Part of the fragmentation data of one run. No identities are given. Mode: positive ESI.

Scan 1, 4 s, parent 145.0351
mz | Height
62.9293 | 16
78.9973 | 14
84.9598 | 150
97.0076 | 71
103.9556 | 13
104.0088 | 20
121.9661 | 111
122.0191 | 1000
126.9551 | 15
145.0350 | 11

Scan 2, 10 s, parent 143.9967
mz | Height
56.9652 | 18
60.9870 | 22
78.9971 | 13
83.9297 | 12
84.9300 | 11
84.9597 | 1000
97.0074 | 118
102.0130 | 21
102.9480 | 18
102.9701 | 154
104.0086 | 12
116.9660 | 11
120.0235 | 362
120.9807 | 45
121.9659 | 61
122.0191 | 488
125.9639 | 12
125.9857 | 12

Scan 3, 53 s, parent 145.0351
mz | Height
60.9869 | 11
62.9295 | 12
72.0809 | 13
78.9974 | 14
84.9597 | 149
97.0075 | 59
99.0033 | 14
102.9702 | 12
104.0086 | 14
118.0650 | 237
121.9664 | 77
122.0191 | 1000
126.1526 | 11

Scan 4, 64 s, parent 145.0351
mz | Height
56.9652 | 25
58.9388 | 10
62.9295 | 13
74.8920 | 11
78.9971 | 14
84.9597 | 154
97.0075 | 89
98.0600 | 49
102.9700 | 18
103.9555 | 17
104.0017 | 12
104.0087 | 50
118.0650 | 93
121.9664 | 102
122.0191 | 1000
123.0229 | 17
145.0359 | 15

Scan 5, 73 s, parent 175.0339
mz | Height
125.0026 | 60
145.1913 | 54
146.0600 | 1000
151.9375 | 197
175.0349 | 110

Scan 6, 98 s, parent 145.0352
mz | Height
78.9973 | 18
84.9597 | 196
97.0076 | 94
102.9702 | 41
104.0087 | 13
116.9659 | 11
121.9660 | 99
122.0192 | 1000
123.0224 | 14

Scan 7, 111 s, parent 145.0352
mz | Height
62.9294 | 11
78.9972 | 20
84.9597 | 193
97.0075 | 67
102.9701 | 14
103.9556 | 18
104.0087 | 31
118.0651 | 37
121.9660 | 116
122.0191 | 1000
123.0224 | 12

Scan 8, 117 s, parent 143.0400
mz | Height
50.0774 | 10
60.9869 | 11
72.0604 | 10
74.0963 | 12
78.9974 | 57
83.0858 | 12
83.9298 | 12
84.9598 | 725
86.0968 | 53
97.0075 | 237
101.8732 | 11
102.0129 | 106
102.9702 | 110
118.9680 | 15
120.0235 | 1000
120.9810 | 22
121.0279 | 16
131.0975 | 14

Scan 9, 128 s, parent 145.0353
mz | Height
62.9295 | 18
78.9974 | 13
84.9598 | 151
97.0073 | 74
102.9699 | 11
103.9556 | 33
104.0086 | 13
120.0236 | 15
121.9661 | 158
122.0191 | 1000
123.0221 | 12

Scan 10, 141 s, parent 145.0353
mz | Height
62.9294 | 33
78.9973 | 31
84.9597 | 131
91.0540 | 12
97.0077 | 76
102.9701 | 12
103.9555 | 14
104.0086 | 16
118.0651 | 40
121.9661 | 179
122.0192 | 1000
128.0493 | 154
145.0349 | 16

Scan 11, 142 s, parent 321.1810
mz | Height
64.9327 | 46
86.0966 | 69
115.0444 | 60
120.0798 | 66
221.1286 | 105
321.1813 | 1000

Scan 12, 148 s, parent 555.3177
mz | Height
58.0127 | 66
100.0756 | 1000
225.0908 | 101
555.3170 | 100

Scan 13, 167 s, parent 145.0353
mz | Height
62.9296 | 40
78.9975 | 12
84.9597 | 93
97.0074 | 70
102.9702 | 11
103.9559 | 11
104.0089 | 29
105.0701 | 11
117.0703 | 33
121.9661 | 217
122.0192 | 1000
145.0354 | 25

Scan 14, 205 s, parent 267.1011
mz | Height
107.0490 | 269
207.0799 | 95
211.7688 | 54
221.0957 | 295
225.0907 | 275
249.0911 | 472
267.0995 | 1000

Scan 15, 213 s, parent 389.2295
mz | Height
84.0808 | 33
104.0705 | 28
117.1281 | 27
130.1563 | 29
207.1089 | 31
303.6683 | 28
360.2171 | 31
371.2226 | 35
389.2302 | 1000

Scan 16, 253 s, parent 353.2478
mz | Height
67.8814 | 36
81.0700 | 48
95.0852 | 87
105.0695 | 50
108.9995 | 39
114.0987 | 38
133.1012 | 60
143.0856 | 71
145.1013 | 47
157.1022 | 72
159.1167 | 158
171.1167 | 84
177.1193 | 46
183.1168 | 44
191.0217 | 38
199.1485 | 56
211.1483 | 160
225.1612 | 46
228.2138 | 37
271.1691 | 43
293.2266 | 45
335.2360 | 168
353.2443 | 1000

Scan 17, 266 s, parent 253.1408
mz | Height
77.8717 | 57
81.0697 | 70
253.1407 | 1000

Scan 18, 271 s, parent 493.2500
mz | Height
71.0373 | 93
132.8945 | 102
429.2314 | 621
447.2439 | 980
465.2513 | 1000

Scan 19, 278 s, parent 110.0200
mz | Height
55.0548 | 20
67.0545 | 168
69.0448 | 15
72.9373 | 20
74.9811 | 10
77.0484 | 11
77.9990 | 132
81.0701 | 47
87.0041 | 1000
90.9472 | 14
96.0092 | 81
100.0585 | 11

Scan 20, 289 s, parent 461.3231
mz | Height
73.9283 | 57
75.0264 | 378
79.9983 | 56
109.1005 | 92
171.1170 | 66
181.1670 | 70
258.2844 | 72
379.7589 | 74
461.3252 | 1000

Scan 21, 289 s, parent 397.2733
mz | Height
81.0701 | 74
107.0858 | 76
119.0855 | 89
145.1008 | 111
147.1170 | 59
159.1169 | 1000
161.1328 | 135
173.1323 | 132
397.2687 | 555

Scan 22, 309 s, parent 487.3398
mz | Height
81.0703 | 49
95.0852 | 47
107.0860 | 51
108.0682 | 45
113.0482 | 37
121.8631 | 37
126.9529 | 39
269.8199 | 55
411.1977 | 391
428.2052 | 56
429.2093 | 634
446.2246 | 79
447.2188 | 1000
487.3391 | 383

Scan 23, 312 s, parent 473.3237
mz | Height
75.8816 | 65
80.9481 | 498
98.0462 | 66
119.0855 | 144
121.1004 | 80
157.0997 | 88
158.0741 | 72
253.9087 | 82
292.7634 | 76
449.2575 | 145
473.3226 | 1000

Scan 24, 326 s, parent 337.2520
mz | Height
81.0701 | 66
95.0855 | 70
105.0696 | 43
107.0856 | 51
119.0855 | 57
131.0853 | 40
133.1014 | 34
143.0858 | 47
145.1013 | 117
157.1014 | 46
159.1170 | 55
185.1328 | 52
197.1320 | 50
199.1481 | 46
201.1645 | 43
209.1324 | 195
225.1633 | 71
227.1438 | 145
227.1791 | 49
229.1581 | 68
237.1638 | 140
249.7449 | 36
255.1750 | 235
293.2253 | 51
309.2221 | 36
309.2567 | 173
319.2426 | 370
337.2546 | 1000

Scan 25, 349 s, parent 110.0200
mz | Height
67.0545 | 73
72.9373 | 22
77.9989 | 113
81.0700 | 28
86.0066 | 20
87.0041 | 1000
88.0045 | 23
90.9478 | 24
96.0092 | 94

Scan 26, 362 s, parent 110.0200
mz | Height
67.0546 | 74
69.0450 | 24
72.9372 | 42
77.9990 | 122
81.0699 | 27
86.0064 | 25
87.0040 | 1000
90.9476 | 29
96.0092 | 87

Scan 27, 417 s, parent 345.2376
mz | Height
60.0447 | 28
64.9520 | 9
74.8896 | 9
266.2830 | 15
284.2943 | 12
326.3045 | 49
327.3064 | 16
345.2375 | 1000

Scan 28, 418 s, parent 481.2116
mz | Height
61.0530 | 39
230.7800 | 47
345.2376 | 1000
346.2388 | 103

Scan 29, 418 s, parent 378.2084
mz | Height
54.9408 | 40
70.9580 | 36
72.9376 | 34
129.0437 | 38
139.1248 | 44
159.9720 | 44
189.0657 | 37
204.8442 | 45
215.0667 | 38
335.1654 | 318
337.1818 | 1000
338.1833 | 59
355.1914 | 425

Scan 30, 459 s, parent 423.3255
mz | Height
53.9715 | 53
93.0699 | 102
95.0855 | 358
107.0855 | 281
109.1010 | 153
119.0854 | 414
121.1011 | 165
131.0850 | 68
133.1010 | 353
145.1012 | 172
147.1169 | 136
159.1170 | 104
161.1328 | 126
163.1481 | 155
173.1318 | 105
175.1481 | 465
177.1644 | 128
187.1479 | 526
189.1639 | 1000
199.1476 | 79
201.1632 | 642
202.1672 | 74
203.1788 | 147
215.1793 | 94
220.8161 | 74
377.3185 | 143
423.3228 | 809

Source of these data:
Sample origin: Rattus
MS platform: Q Exactive
Preparation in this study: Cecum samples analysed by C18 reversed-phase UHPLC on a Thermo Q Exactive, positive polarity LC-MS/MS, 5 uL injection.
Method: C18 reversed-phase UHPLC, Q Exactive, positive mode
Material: cecum
Data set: SEED - Rat Cecum
Accession: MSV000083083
